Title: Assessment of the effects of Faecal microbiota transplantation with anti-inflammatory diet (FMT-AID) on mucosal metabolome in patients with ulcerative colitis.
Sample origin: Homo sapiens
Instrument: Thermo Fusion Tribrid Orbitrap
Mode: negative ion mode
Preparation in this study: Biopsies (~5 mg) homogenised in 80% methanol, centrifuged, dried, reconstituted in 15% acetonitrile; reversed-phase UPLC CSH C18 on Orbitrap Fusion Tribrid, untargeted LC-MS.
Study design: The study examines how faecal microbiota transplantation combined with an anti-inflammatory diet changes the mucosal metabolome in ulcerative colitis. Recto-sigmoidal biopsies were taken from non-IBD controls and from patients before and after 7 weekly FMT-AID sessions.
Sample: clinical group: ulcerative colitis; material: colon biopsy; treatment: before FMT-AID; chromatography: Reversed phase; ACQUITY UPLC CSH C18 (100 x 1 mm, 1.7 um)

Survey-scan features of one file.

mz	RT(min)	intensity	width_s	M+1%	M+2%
316.8876	0.11	9.1e3	21	-	-
127.0035	0.20	6.9e3	21	-	-
322.8869	0.23	2.7e4	23	-	-
117.9357	0.23	8.4e3	16	-	-
108.9355	0.23	7.8e3	12	-	-
129.9362	0.26	9.3e4	20	-	-
174.9263	0.26	1.5e4	18	-	-
116.9420	0.26	1.2e4	21	-	-
130.9364	0.26	1.1e4	18	-	-
268.8685	0.26	1.1e4	20	-	-
85.9464	0.26	7.4e3	14	-	-
224.9214	0.26	6.6e3	16	-	-
385.8738	0.26	6.6e3	20	-	-
173.9261	0.29	1.3e5	20	-	-
309.8566	0.29	4.0e4	18	-	-
163.8973	0.29	2.8e4	16	-	-
119.9074	0.29	2.0e4	18	-	-
116.9145	0.29	1.3e4	20	-	-
330.8993	0.29	1.2e4	20	-	-
324.8825	0.29	1.2e4	21	-	-
396.8912	0.29	1.1e4	21	-	-
196.9219	0.29	1.0e4	21	-	-
165.8943	0.29	1.0e4	16	-	-
121.9045	0.29	8.7e3	11	-	-
147.9468	0.29	8.4e3	14	-	-
306.8592	0.29	8.0e3	14	-	-
171.9317	0.29	7.8e3	11	-	-
152.9253	0.29	7.0e3	16	-	-
193.9322	0.29	6.6e3	18	-	-
353.8961	0.32	4.9e4	20	-	-
102.9334	0.32	3.1e4	12	-	-
328.9039	0.32	2.9e4	20	-	-
490.8176	0.32	1.8e4	21	-	-
536.8230	0.32	1.8e4	20	-	-
213.8876	0.32	1.3e4	21	-	-
116.9305	0.32	1.1e4	18	-	-
247.9237	0.32	1.0e4	20	-	-
200.8808	0.32	9.3e3	20	-	-
150.9343	0.32	9.0e3	18	-	-
455.8213	0.32	8.3e3	12	-	-
136.8944	0.32	8.1e3	9	-	-
256.8465	0.32	6.9e3	11	-	-
482.8117	0.32	6.5e3	9	-	-
260.9164	0.35	5.5e4	21	-	-
184.9159	0.35	4.9e4	20	-	-
236.9296	0.35	4.2e4	23	-	-
311.8335	0.35	2.2e4	18	-	-
416.8468	0.35	7.7e3	14	-	-
182.9000	0.35	7.7e3	16	-	-
266.8729	0.35	6.9e3	20	-	-
183.9131	0.35	6.8e3	14	-	-
488.8288	0.35	6.7e3	12	-	-
371.9011	0.38	3.9e4	21	-	-
307.8907	0.38	3.7e4	21	-	-
134.8945	0.38	3.4e4	18	-	-
356.8307	0.38	3.0e4	18	-	-
116.9208	0.38	2.6e4	20	-	-
420.8413	0.38	2.4e4	18	-	-
101.9336	0.38	2.4e4	20	-	-
262.9119	0.38	2.1e4	20	-	-
424.8183	0.38	1.9e4	14	-	-
329.8386	0.38	1.7e4	18	-	-
154.9751	0.38	1.6e4	9	-	-
143.9353	0.38	1.3e4	20	-	-
433.8716	0.38	1.2e4	20	-	-
113.9261	0.38	1.2e4	16	-	-
98.9390	0.38	1.1e4	12	-	-
324.8589	0.38	1.1e4	14	-	-
343.9062	0.38	9.2e3	16	-	-
492.8056	0.38	8.9e3	16	-	-
520.8283	0.38	8.2e3	7	-	-
385.8677	0.38	7.8e3	20	-	-
259.8560	0.38	7.5e3	11	-	-
458.8619	0.38	7.5e3	14	-	-
160.9354	0.41	1.1e5	14	-	-
114.9339	0.41	9.1e4	23	-	-
352.8538	0.41	6.6e4	18	-	-
261.8511	0.41	6.3e4	18	-	-
241.8826	0.41	5.9e4	23	-	-
257.9138	0.41	5.4e4	23	-	-
99.9256	0.41	4.8e4	23	-	-
91.0053	0.41	4.1e4	30	-	-
246.8866	0.41	3.7e4	23	-	-
275.9187	0.41	3.2e4	20	-	-
291.8652	0.41	2.7e4	20	-	-
159.9390	0.41	2.7e4	12	-	-
145.9235	0.41	1.9e4	21	-	-
309.8702	0.41	1.8e4	20	-	-
218.8538	0.41	1.6e4	18	-	-
130.9441	0.41	1.6e4	21	-	-
377.8439	0.41	1.5e4	16	-	-
116.9310	0.41	1.5e4	18	-	-
237.9078	0.41	1.5e4	21	-	-
311.8520	0.41	1.4e4	18	-	-
194.9059	0.41	1.1e4	16	-	-
350.8585	0.41	1.0e4	11	-	-
357.8730	0.41	9.4e3	18	-	-
287.9056	0.41	9.2e3	12	-	-
554.8336	0.41	9.0e3	16	-	-
205.9327	0.41	8.2e3	21	-	-
439.8886	0.41	7.8e3	16	-	-
314.8741	0.41	6.9e3	14	-	-
275.8799	0.44	3.3e4	21	-	-
91.0134	0.44	2.9e4	18	-	-
112.9987	0.44	2.2e4	27	-	-
91.0057	0.44	2.0e4	16	-	-
161.9356	0.44	1.4e4	12	-	-
136.8921	0.44	1.2e4	20	-	-
142.9289	0.44	7.9e3	21	-	-
117.9189	0.44	7.1e3	11	-	-
227.8944	0.47	2.6e4	20	-	-
215.8685	0.47	2.1e4	23	-	-
217.8656	0.47	1.4e4	18	-	-
264.9275	0.49	7.9e4	7	-	-
102.9886	0.49	7.4e4	7	-	-
341.9467	0.52	8.9e4	9	-	-
173.0067	0.55	8.1e4	9	-	-
258.9175	0.55	7.9e4	9	-	-
91.0139	0.55	1.1e4	12	-	-
157.0117	0.58	6.8e4	7	-	-
357.1039	0.67	7.8e4	9	-	-
71.0136	0.70	1.2e5	9	-	-
378.0901	0.70	1.1e5	12	-	-
178.0183	0.70	9.9e4	7	-	-
258.0753	0.70	9.3e4	14	-	-
116.9999	0.70	8.7e4	7	-	-
101.0050	0.70	8.4e4	7	-	-
241.0110	0.70	8.3e4	11	-	-
242.0800	0.70	6.7e4	7	-	-
161.9355	0.70	6.2e4	9	-	-
203.0347	0.70	5.1e4	7	-	-
175.0724	0.73	1.2e5	7	-	-
239.0773	0.73	1.1e5	11	-	-
145.0314	0.73	1.0e5	9	-	-
204.9425	0.73	9.6e4	9	-	-
312.0257	0.73	9.3e4	11	-	-
232.0939	0.73	8.4e4	7	-	-
131.0349	0.73	7.6e4	11	-	-
229.0489	0.76	1.2e5	5	-	-
157.0366	0.76	9.4e4	5	-	-
99.0086	0.76	8.0e4	19	-	-
85.0293	0.76	7.9e4	18	-	-
397.0799	0.76	7.9e4	7	-	-
216.0198	0.76	7.6e4	7	-	-
205.0335	0.76	7.6e4	9	-	-
305.0304	0.76	6.2e4	7	-	-
176.0384	0.76	6.1e4	11	-	-
115.0207	0.76	5.5e4	9	-	-
111.0086	0.79	1.2e5	16	-	-
96.9867	0.79	1.1e5	26	-	-
309.0634	0.79	1.0e5	7	-	-
301.0444	0.79	9.5e4	7	-	-
220.0827	0.79	8.8e4	7	-	-
159.0105	0.79	7.2e4	12	-	-
358.0660	0.79	5.9e4	7	-	-
302.0647	0.79	5.6e4	9	-	-
334.0950	0.79	5.6e4	7	-	-
201.0349	0.82	1.0e5	5	-	-
258.0386	0.82	8.4e4	16	-	-
96.9799	0.82	7.0e4	9	-	-
263.0176	0.82	5.7e4	11	-	-
237.0617	0.82	4.9e4	9	-	-
466.0364	0.82	4.8e4	7	-	-
293.0281	0.82	2.9e4	7	-	-
372.0816	0.85	1.0e5	5	-	-
360.0340	0.85	9.2e4	7	-	-
163.0248	0.85	8.3e4	12	-	-
537.0632	0.85	7.9e4	7	-	-
539.1389	0.85	7.4e4	7	-	-
191.0562	0.85	6.5e4	5	-	-
365.0489	0.85	6.2e4	11	-	-
311.0623	0.85	5.4e4	7	-	-
383.0641	0.85	3.9e4	7	-	-
98.9737	0.88	1.0e5	19	-	-
409.0437	0.88	9.7e4	7	-	-
601.1398	0.88	8.3e4	7	-	-
241.0121	0.88	7.9e4	30	-	-
500.1262	0.88	7.3e4	11	-	-
383.0470	0.88	7.2e4	7	-	-
194.9518	0.88	6.8e4	12	-	-
137.8917	0.88	6.7e4	14	-	-
390.0810	0.88	6.5e4	14	-	-
161.0626	0.88	6.1e4	11	-	-
353.0536	0.88	5.9e4	7	-	-
253.0502	0.88	5.6e4	17	-	-
318.0945	0.88	5.4e4	9	-	-
413.0330	0.88	5.0e4	11	-	-
319.0437	0.88	3.8e4	16	-	-
136.8928	0.88	3.4e4	19	-	-
342.0711	0.88	3.1e4	12	-	-
181.9001	0.88	3.0e4	9	-	-
176.9402	0.88	2.9e4	9	-	-
292.9333	0.88	2.8e4	7	-	-
451.0499	0.88	2.4e4	9	-	-
387.0539	0.88	2.3e4	9	-	-
207.0682	0.88	2.0e4	9	-	-
176.9613	0.88	1.9e4	7	-	-
292.9315	0.88	1.5e4	7	-	-
326.9890	0.91	1.2e5	14	-	-
427.0540	0.91	1.1e5	9	31	-
